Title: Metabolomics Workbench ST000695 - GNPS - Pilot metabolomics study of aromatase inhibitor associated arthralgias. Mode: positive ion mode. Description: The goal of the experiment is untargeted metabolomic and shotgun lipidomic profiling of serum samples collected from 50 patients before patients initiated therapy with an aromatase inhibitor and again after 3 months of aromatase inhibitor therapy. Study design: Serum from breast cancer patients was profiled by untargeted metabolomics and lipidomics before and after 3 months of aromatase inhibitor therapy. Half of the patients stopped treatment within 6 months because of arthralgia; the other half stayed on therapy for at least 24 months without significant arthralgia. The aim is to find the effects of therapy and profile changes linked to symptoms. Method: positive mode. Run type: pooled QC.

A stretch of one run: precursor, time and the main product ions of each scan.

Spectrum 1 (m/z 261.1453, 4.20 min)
m/z 54.9877 [4] 98.9775 [100] 99.9799 [9] 100.9551 [4] 101.0090 [8] 102.9701 [8] 105.0789 [4] 120.0888 [4] 141.0443 [12] 158.9955 [39] 159.0331 [8] 160.0034 [20] 160.0322 [18] 180.9831 [5] 201.0279 [11] 201.0616 [17].

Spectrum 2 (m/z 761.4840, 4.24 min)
m/z 179.1022 [5] 184.0697 [4] 203.1449 [3] 219.1731 [71] 391.2893 [4] 688.4066 [5] 744.4311 [6] 744.4585 [14] 761.4828 [100].

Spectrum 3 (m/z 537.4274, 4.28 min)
m/z 59.0633 [22] 116.9668 [2] 195.0354 [16] 417.1665 [2] 457.3564 [2] 477.3323 [3] 537.4259 [100].

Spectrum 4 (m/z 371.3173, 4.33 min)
m/z 55.0542 [8] 59.0628 [64] 101.0601 [16] 111.0456 [23] 116.9680 [36] 129.0542 [85] 134.9778 [10] 147.0636 [15] 195.0365 [100] 232.9786 [11] 241.1850 [12] 259.1863 [22] 268.2629 [24] 268.9576 [15] 310.1202 [8] 310.9948 [20] 312.3198 [13] 313.3321 [8] 326.3348 [37] 328.9966 [7] 329.0163 [24] 353.0435 [13].

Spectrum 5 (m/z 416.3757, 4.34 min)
m/z 59.0625 [5] 101.0976 [6] 129.0549 [14] 135.0802 [4] 151.0990 [8] 199.0743 [8] 259.1686 [4] 299.1640 [57] 356.1822 [9] 399.1877 [22] 399.2515 [100] 399.2806 [8] 399.3324 [36] 416.3727 [63].

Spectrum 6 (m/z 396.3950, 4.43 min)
m/z 59.0627 [100] 101.0590 [9] 149.0235 [48] 249.0732 [4] 261.1493 [6] 379.2130 [21] 396.3953 [36].

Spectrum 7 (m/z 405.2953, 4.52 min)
m/z 57.0725 [8] 59.0630 [17] 71.0847 [12] 85.1003 [4] 121.0315 [9] 127.1468 [6] 149.0241 [95] 195.0390 [17] 198.9699 [4] 217.0186 [6] 238.9113 [10] 241.0317 [4] 261.1436 [4] 275.1768 [6] 293.1812 [5] 345.1624 [5] 352.2566 [9] 370.2520 [7] 370.2805 [4] 387.2738 [5] 388.3554 [11] 405.3009 [100].

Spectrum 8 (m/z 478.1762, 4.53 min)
m/z 207.0315 [19] 221.0841 [19] 223.0627 [24] 225.0426 [4] 265.0179 [6] 266.9970 [22] 281.0519 [62] 285.0131 [5] 297.0817 [32] 299.0638 [5] 355.0690 [73] 371.1017 [100] 478.1783 [21].

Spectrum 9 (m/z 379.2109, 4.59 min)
m/z 76.0441 [9] 109.1000 [5] 123.1192 [5] 133.1018 [13] 149.0247 [29] 159.1128 [14] 195.0378 [5] 205.1970 [7] 214.9503 [16] 215.1854 [9] 217.0101 [19] 233.2014 [6] 251.2027 [7] 258.9585 [12] 280.1005 [10] 280.2269 [5] 308.2210 [24] 318.9919 [5] 326.2312 [68] 344.2419 [53] 362.2538 [100] 379.2092 [13].

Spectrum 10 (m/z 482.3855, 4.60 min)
m/z 89.0611 [7] 133.0647 [30] 133.0836 [7] 177.0911 [100] 283.0394 [5] 283.1554 [44] 283.1745 [43] 400.2539 [5] 441.3044 [5] 447.3672 [5] 465.2773 [5] 465.3768 [27] 482.3797 [37].

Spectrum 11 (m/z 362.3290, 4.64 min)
m/z 76.0393 [11] 81.0694 [2] 95.0825 [6] 121.0997 [6] 135.1147 [6] 145.0978 [3] 164.0767 [4] 205.1963 [6] 215.1764 [6] 232.9985 [4] 233.1877 [6] 241.9828 [9] 251.1996 [9] 308.2199 [33] 308.2361 [5] 326.2330 [62] 327.1772 [5] 327.2525 [3] 344.2386 [23] 345.1924 [3] 362.3324 [100].

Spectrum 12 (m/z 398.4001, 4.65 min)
m/z 59.0629 [62] 60.0550 [6] 60.0710 [7] 123.1190 [6] 128.1087 [4] 135.1156 [9] 321.3347 [9] 338.3455 [100] 339.3448 [38] 363.3580 [7] 381.2147 [7] 381.2849 [10] 381.3419 [23] 398.4059 [25].

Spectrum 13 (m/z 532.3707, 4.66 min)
m/z 116.9676 [11] 195.0361 [100] 532.3685 [11].

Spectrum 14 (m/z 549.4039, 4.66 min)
m/z 266.1116 [12] 279.2112 [25] 489.2669 [100] 532.3927 [35] 532.4155 [70].

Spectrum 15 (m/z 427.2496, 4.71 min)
m/z 164.9827 [15] 178.9995 [26] 180.9838 [7] 194.9928 [6] 196.9999 [1] 247.0610 [11] 263.0582 [4] 329.1425 [4] 427.2505 [100].

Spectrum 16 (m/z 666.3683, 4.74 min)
m/z 509.1858 [11] 565.2465 [8] 621.3088 [90] 666.3676 [100].

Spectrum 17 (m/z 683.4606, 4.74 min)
m/z 59.0629 [10] 119.0873 [2] 195.0276 [2] 195.0417 [3] 494.4086 [2] 500.4403 [3] 500.4607 [2] 509.1983 [4] 510.1967 [13] 566.2571 [1] 621.3067 [14] 622.3123 [12] 622.3428 [3] 623.3162 [29] 624.3248 [2] 662.7924 [6] 666.3470 [4] 666.4490 [1] 683.4601 [100].

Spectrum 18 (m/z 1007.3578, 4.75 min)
m/z 479.0811 [4] 895.2363 [37] 951.2959 [21] 1007.3581 [100].

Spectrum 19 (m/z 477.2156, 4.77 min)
m/z 213.1657 [4] 215.1417 [11] 223.0514 [14] 243.1764 [4] 271.2060 [21] 279.1143 [29] 305.0338 [17] 335.1768 [58] 361.0968 [39] 417.1572 [100].

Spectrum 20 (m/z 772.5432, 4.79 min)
m/z 152.0699 [1] 184.0751 [16] 215.1445 [1] 223.0512 [4] 241.0660 [2] 271.2042 [3] 279.1148 [5] 297.1215 [1] 397.0613 [2] 433.1504 [1] 433.1594 [1] 453.1244 [8] 509.1855 [9] 565.2424 [4] 621.3087 [16] 621.3402 [1] 638.3447 [2] 644.2900 [1] 712.1840 [1] 712.1953 [2] 738.2535 [2] 772.5458 [100].

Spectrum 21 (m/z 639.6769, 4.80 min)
m/z 223.0523 [8] 224.0560 [5] 271.2063 [6] 272.2098 [8] 279.1152 [10] 280.1186 [8] 335.1780 [11] 336.1815 [14] 453.1223 [11] 454.1262 [15] 509.1840 [24] 510.1870 [39] 565.2471 [13] 566.2493 [49] 621.3101 [7] 622.3105 [100] 623.3571 [5] 623.9461 [6].

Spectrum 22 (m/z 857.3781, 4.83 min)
m/z 195.0360 [22] 237.0829 [100] 737.2495 [6] 857.3833 [44].

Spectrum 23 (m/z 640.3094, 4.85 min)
m/z 336.1804 [4] 454.1262 [5] 455.1288 [6] 510.1884 [17] 511.1913 [28] 566.2509 [8] 567.2538 [27] 622.3130 [10] 623.3146 [100].

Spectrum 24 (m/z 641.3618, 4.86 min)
m/z 511.1898 [10] 512.1938 [15] 567.2534 [5] 568.2555 [13] 623.3160 [5] 624.3195 [100].

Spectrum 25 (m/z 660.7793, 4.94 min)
m/z 184.0739 [9] 279.1132 [4] 335.1755 [5] 397.0531 [4] 453.1147 [12] 509.1737 [16] 509.1947 [5] 565.2556 [9] 600.4393 [20] 601.4328 [8] 601.4532 [4] 621.3034 [54] 622.3013 [12] 624.2474 [19] 625.5245 [7] 627.1605 [30] 643.4092 [6] 643.4994 [7] 652.2731 [53] 652.3038 [6] 658.2869 [4] 660.7800 [100].

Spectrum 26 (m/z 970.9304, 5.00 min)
m/z 509.1856 [7] 565.2477 [11] 621.3105 [100] 638.3415 [25] 683.2287 [24] 953.6930 [6] 970.9385 [15].

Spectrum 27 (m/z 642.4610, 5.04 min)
m/z 105.0705 [13] 385.2947 [6] 505.3528 [7] 625.4102 [100].

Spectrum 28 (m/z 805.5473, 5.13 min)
m/z 184.0734 [5] 219.1738 [9] 334.1772 [9] 334.1922 [5] 352.1841 [16] 429.3677 [13] 468.3825 [6] 514.2946 [7] 552.3472 [16] 570.3375 [5] 570.3615 [9] 622.4803 [5] 643.2849 [7] 714.4365 [17] 732.4591 [6] 745.4674 [4] 770.5114 [70] 788.4027 [12] 788.5169 [97] 805.5479 [100].

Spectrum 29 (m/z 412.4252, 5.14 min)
m/z 59.0634 [100] 87.0456 [6] 100.1171 [6] 141.1304 [5] 145.0860 [5] 175.1308 [6] 218.0184 [13] 232.9806 [22] 250.9935 [5] 274.9382 [11] 293.0071 [14] 310.9763 [7] 352.0464 [5] 359.3447 [6] 395.2617 [35] 395.3890 [14] 412.4261 [92].

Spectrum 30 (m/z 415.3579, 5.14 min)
m/z 59.0604 [3] 85.0648 [13] 111.0423 [4] 119.0872 [20] 151.0749 [47] 165.0926 [3] 177.0915 [20] 189.0128 [3] 191.1084 [18] 195.0342 [3] 205.1229 [11] 219.1402 [6] 239.2382 [8] 295.0096 [3] 295.1928 [4] 303.0823 [4] 323.2973 [6] 341.3037 [34] 355.3690 [4] 356.3772 [4] 397.3519 [4] 415.3534 [100].

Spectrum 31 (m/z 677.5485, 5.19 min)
m/z 184.0734 [37] 185.0762 [12] 186.0779 [5] 677.5496 [100].

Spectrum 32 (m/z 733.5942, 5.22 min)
m/z 184.0729 [25] 675.5430 [100] 733.5953 [14].

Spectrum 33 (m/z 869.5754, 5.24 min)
m/z 184.0732 [20] 675.5427 [100] 869.5711 [18].

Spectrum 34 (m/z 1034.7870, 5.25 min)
m/z 514.4648 [5] 638.4562 [26] 697.5275 [100] 1034.7987 [33].

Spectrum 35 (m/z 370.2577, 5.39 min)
m/z 136.9349 [4] 162.9502 [19] 180.9622 [7] 184.0754 [8] 186.0408 [2] 222.0229 [6] 264.2668 [2] 294.2199 [5] 302.3045 [6] 325.2960 [5] 325.3240 [2] 353.3037 [6] 353.3511 [7] 361.2526 [33] 370.2593 [100].

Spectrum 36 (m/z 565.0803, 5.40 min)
m/z 195.0363 [25] 268.9515 [5] 311.0013 [6] 329.0048 [10] 371.0542 [100] 565.0773 [11].

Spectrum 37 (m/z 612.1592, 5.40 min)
m/z 207.0309 [20] 223.0624 [28] 225.0402 [5] 281.0494 [93] 297.0831 [48] 299.0609 [20] 355.0711 [100] 356.0800 [7] 371.1087 [11] 489.0497 [8] 595.1152 [4] 595.1404 [30] 612.1615 [91].

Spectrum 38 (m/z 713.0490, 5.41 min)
m/z 184.0737 [62] 185.0745 [8] 540.4746 [32] 541.4794 [16] 664.4608 [34] 665.4760 [24] 701.5606 [100] 702.5533 [44] 702.5902 [15] 713.0441 [47].

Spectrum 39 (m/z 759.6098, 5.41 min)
m/z 184.0737 [31] 701.5559 [100].

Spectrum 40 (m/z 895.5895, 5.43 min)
m/z 184.0743 [19] 701.5577 [100] 895.5817 [15].

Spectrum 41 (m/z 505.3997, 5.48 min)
m/z 59.0641 [100] 195.0357 [15] 444.9881 [11] 445.3812 [11] 470.3824 [6].

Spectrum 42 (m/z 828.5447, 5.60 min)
m/z 184.0739 [13] 388.1927 [1] 551.5027 [7] 643.4099 [1] 644.4679 [1] 645.4492 [1] 645.4719 [2] 683.4421 [1] 711.5406 [1] 768.4596 [1] 769.4433 [1] 769.4665 [2] 770.5057 [11] 810.5851 [3] 810.6190 [3] 811.5708 [1] 828.5461 [100].

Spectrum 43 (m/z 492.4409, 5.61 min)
m/z 116.9655 [5] 141.1606 [6] 149.0220 [5] 191.1080 [7] 251.0395 [9] 307.1029 [33] 307.1901 [8] 363.1699 [73] 402.2300 [4] 419.2252 [29] 419.2451 [16] 429.3727 [100] 447.3472 [46] 457.3229 [7] 475.2942 [83] 492.4393 [65].

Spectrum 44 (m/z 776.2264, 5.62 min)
m/z 184.0738 [28] 185.0783 [4] 207.0368 [3] 223.0637 [7] 266.9982 [7] 281.0495 [19] 297.0818 [6] 341.0201 [17] 355.0698 [45] 371.1001 [42] 415.0355 [7] 429.0875 [19] 445.1226 [21] 503.1102 [12] 519.1235 [4] 593.4538 [27] 717.4358 [14] 717.4653 [7] 741.1907 [12] 749.5286 [4] 754.5457 [4] 776.2299 [100].

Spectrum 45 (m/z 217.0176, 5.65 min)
m/z 55.0564 [2] 83.0485 [2] 98.9755 [5] 111.0471 [8] 115.9600 [1] 129.0549 [5] 129.0670 [1] 133.9643 [1] 155.0727 [10] 157.9732 [1] 173.0800 [12] 175.9856 [11] 175.9951 [1] 199.0820 [2] 217.0182 [100].

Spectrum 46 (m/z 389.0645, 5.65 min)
m/z 116.9682 [23] 195.0362 [100] 371.0547 [23] 389.0646 [7].

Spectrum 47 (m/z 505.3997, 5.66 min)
m/z 59.0632 [45] 311.2317 [3] 447.3938 [3] 470.3778 [12] 487.4583 [5] 505.4004 [100].

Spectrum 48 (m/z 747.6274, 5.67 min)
m/z 184.0739 [78] 195.0392 [4] 689.5606 [100].

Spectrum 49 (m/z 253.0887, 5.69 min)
m/z 59.0633 [41] 116.9682 [69] 134.9783 [5] 195.0360 [100] 253.0886 [9].

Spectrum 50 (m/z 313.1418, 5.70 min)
m/z 59.0647 [7] 91.0564 [75] 118.0858 [5] 149.0236 [100] 205.0878 [33] 222.1176 [12] 295.2294 [6] 296.1953 [14] 296.2160 [8] 313.1459 [20].

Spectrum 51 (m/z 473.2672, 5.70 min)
m/z 59.0630 [16] 111.0422 [2] 116.9653 [5] 195.0378 [34] 237.0863 [11] 279.0922 [42] 293.0063 [5] 413.2554 [9] 415.3510 [7] 428.3425 [7] 473.2606 [100].

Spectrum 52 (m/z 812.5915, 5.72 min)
m/z 184.0735 [12] 754.5340 [100] 812.5960 [24].

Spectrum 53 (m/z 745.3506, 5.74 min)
m/z 116.9690 [18] 195.0362 [100] 745.3606 [72].

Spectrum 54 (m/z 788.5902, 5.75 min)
m/z 184.0741 [17] 730.5388 [100] 788.5906 [20].

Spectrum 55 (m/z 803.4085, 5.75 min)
m/z 219.1752 [100] 220.1786 [75] 221.1813 [18] 786.5342 [26].

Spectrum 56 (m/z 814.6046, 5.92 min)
m/z 184.0737 [14] 756.5529 [100] 814.6054 [15].

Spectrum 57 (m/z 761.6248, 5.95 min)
m/z 184.0730 [29] 703.5726 [100] 761.6191 [11].

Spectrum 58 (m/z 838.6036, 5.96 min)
m/z 184.0735 [12] 780.5515 [100] 838.6034 [14].

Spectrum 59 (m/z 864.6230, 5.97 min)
m/z 184.0732 [10] 806.5672 [100] 864.6191 [16].

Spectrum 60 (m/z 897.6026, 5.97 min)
m/z 184.0732 [19] 703.5724 [100] 897.5977 [17].

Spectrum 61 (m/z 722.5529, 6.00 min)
m/z 184.0727 [3] 264.2721 [1] 280.2647 [1] 326.2309 [1] 371.2665 [1] 387.2804 [1] 462.7952 [2] 502.4976 [8] 503.5050 [1] 520.5059 [8] 581.4840 [1] 631.0089 [1] 652.4375 [1] 682.4481 [3] 687.4607 [1] 693.0082 [7] 693.5153 [2] 703.5616 [1] 703.5883 [1] 722.5488 [100].

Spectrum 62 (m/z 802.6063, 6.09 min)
m/z 184.0732 [21] 219.1744 [18] 220.1777 [8] 619.4683 [26] 743.4589 [26] 744.5511 [100].

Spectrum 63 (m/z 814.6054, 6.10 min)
m/z 184.0737 [18] 756.5509 [100] 814.5999 [25].
